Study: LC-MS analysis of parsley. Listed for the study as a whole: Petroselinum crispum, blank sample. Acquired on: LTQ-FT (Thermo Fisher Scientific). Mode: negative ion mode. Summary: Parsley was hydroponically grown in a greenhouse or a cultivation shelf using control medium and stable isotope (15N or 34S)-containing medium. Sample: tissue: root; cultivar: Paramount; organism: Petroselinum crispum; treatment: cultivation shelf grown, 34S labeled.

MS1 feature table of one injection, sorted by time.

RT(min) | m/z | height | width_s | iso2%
13.04 | 516.9757 | 5.9e4 | 52 | -
13.04 | 404.0959 | 5.3e4 | 27 | -
13.04 | 747.0942 | 5.0e4 | 54 | -
13.04 | 729.1914 | 4.2e4 | 27 | -
13.04 | 563.8388 | 4.2e4 | 54 | -
13.04 | 697.2053 | 4.1e4 | 19 | -
13.04 | 610.5701 | 4.0e4 | 54 | -
13.04 | 560.3246 | 3.9e4 | 54 | -
13.04 | 426.1255 | 3.8e4 | 25 | -
13.04 | 518.4665 | 3.5e4 | 46 | -
13.04 | 518.8404 | 3.2e4 | 54 | -
13.04 | 482.1040 | 2.7e4 | 54 | -
13.04 | 518.0928 | 2.7e4 | 56 | -
13.04 | 561.6374 | 2.3e4 | 50 | -
13.04 | 751.7795 | 2.2e4 | 44 | -
13.04 | 385.0989 | 2.2e4 | 21 | -
13.04 | 516.2335 | 2.1e4 | 56 | -
13.04 | 517.3477 | 2.1e4 | 50 | -
13.04 | 730.2547 | 2.0e4 | 29 | -
13.04 | 749.4296 | 1.9e4 | 40 | -
13.04 | 488.1626 | 1.9e4 | 11 | -
13.04 | 325.1643 | 1.9e4 | 13 | -
13.04 | 480.1727 | 1.8e4 | 52 | -
13.04 | 449.9442 | 1.8e4 | 54 | -
13.04 | 683.1907 | 1.7e4 | 23 | -
13.04 | 611.6085 | 1.5e4 | 56 | -
13.04 | 686.2331 | 1.5e4 | 25 | -
13.04 | 481.7811 | 1.5e4 | 52 | -
13.07 | 612.6506 | 6.3e4 | 54 | -
13.07 | 1120.6256 | 5.5e4 | 50 | -
13.07 | 748.6497 | 4.7e4 | 44 | -
13.07 | 1127.6538 | 4.5e4 | 52 | -
13.07 | 733.2063 | 4.5e4 | 25 | -
13.07 | 690.9667 | 4.0e4 | 31 | -
13.07 | 1122.3744 | 3.8e4 | 52 | -
13.07 | 470.1518 | 3.6e4 | 21 | -
13.07 | 225.0618 | 2.8e4 | 46 | -
13.07 | 845.0867 | 2.4e4 | 52 | -
13.07 | 482.4273 | 2.2e4 | 25 | -
13.07 | 729.1684 | 1.7e4 | 21 | -
13.07 | 448.2614 | 1.6e4 | 38 | -
13.07 | 505.1415 | 1.5e4 | 15 | -
13.07 | 1118.8830 | 1.5e4 | 23 | -
13.10 | 519.2150 | 7.3e4 | 54 | -
13.10 | 561.1991 | 4.4e4 | 56 | -
13.10 | 417.1254 | 3.6e4 | 21 | -
13.10 | 846.0812 | 3.4e4 | 56 | -
13.10 | 479.8525 | 2.9e4 | 50 | -
13.10 | 552.7789 | 2.8e4 | 44 | -
13.10 | 480.4936 | 2.5e4 | 54 | -
13.10 | 560.7615 | 2.2e4 | 44 | -
13.10 | 729.1811 | 2.2e4 | 25 | -
13.10 | 520.3419 | 2.0e4 | 48 | -
13.10 | 841.1331 | 2.0e4 | 50 | -
13.10 | 954.5937 | 1.8e4 | 14 | -
13.10 | 729.2803 | 1.7e4 | 25 | -
13.10 | 368.5240 | 1.7e4 | 23 | -
13.10 | 559.8881 | 1.7e4 | 44 | -
13.10 | 517.5957 | 1.5e4 | 42 | -
13.10 | 325.1667 | 1.5e4 | 30 | -
13.10 | 729.3071 | 1.3e4 | 25 | -
13.13 | 145.8491 | 3.9e4 | 27 | -
13.13 | 729.2616 | 3.1e4 | 27 | -
13.13 | 745.5454 | 1.6e4 | 46 | -
13.13 | 728.9862 | 1.4e4 | 23 | -
13.17 | 672.1997 | 3.9e4 | 16 | -
13.17 | 683.2094 | 3.4e4 | 25 | -
13.17 | 207.0512 | 3.2e4 | 44 | -
13.17 | 1354.0213 | 2.9e4 | 48 | -
13.17 | 1105.5169 | 2.6e4 | 32 | -
13.17 | 1381.8863 | 2.5e4 | 40 | -
13.17 | 1014.3172 | 2.4e4 | 23 | -
13.17 | 674.4885 | 2.4e4 | 48 | -
13.17 | 368.5165 | 2.0e4 | 40 | -
13.17 | 345.4828 | 1.9e4 | 27 | -
13.20 | 729.2546 | 5.8e4 | 29 | -
13.20 | 1070.3428 | 5.7e4 | 17 | -
13.20 | 729.1991 | 3.8e4 | 27 | -
13.20 | 671.9679 | 2.5e4 | 52 | -
13.20 | 729.2676 | 2.4e4 | 27 | -
13.20 | 729.1751 | 2.0e4 | 29 | -
13.20 | 345.4889 | 1.7e4 | 25 | -
13.20 | 729.2870 | 1.6e4 | 25 | -
13.20 | 729.1502 | 1.4e4 | 25 | -
13.23 | 1241.4016 | 5.1e4 | 14 | -
13.23 | 227.0771 | 4.6e4 | 38 | -
13.23 | 904.7679 | 4.3e4 | 40 | -
13.23 | 481.1365 | 4.1e4 | 52 | -
13.23 | 579.1781 | 3.9e4 | 17 | -
13.23 | 552.7699 | 3.3e4 | 27 | -
13.23 | 483.7253 | 3.3e4 | 50 | -
13.23 | 1246.3874 | 2.3e4 | 32 | -
13.23 | 1071.8469 | 1.5e4 | 19 | -
13.23 | 957.1346 | 1.5e4 | 12 | -
13.23 | 516.7273 | 1.4e4 | 47 | -
13.23 | 549.1473 | 1.3e4 | 14 | -
13.26 | 1075.3253 | 7.2e4 | 33 | -
13.26 | 614.1930 | 3.9e4 | 12 | -
13.26 | 1074.8322 | 3.4e4 | 12 | -
13.26 | 387.1076 | 2.9e4 | 35 | -
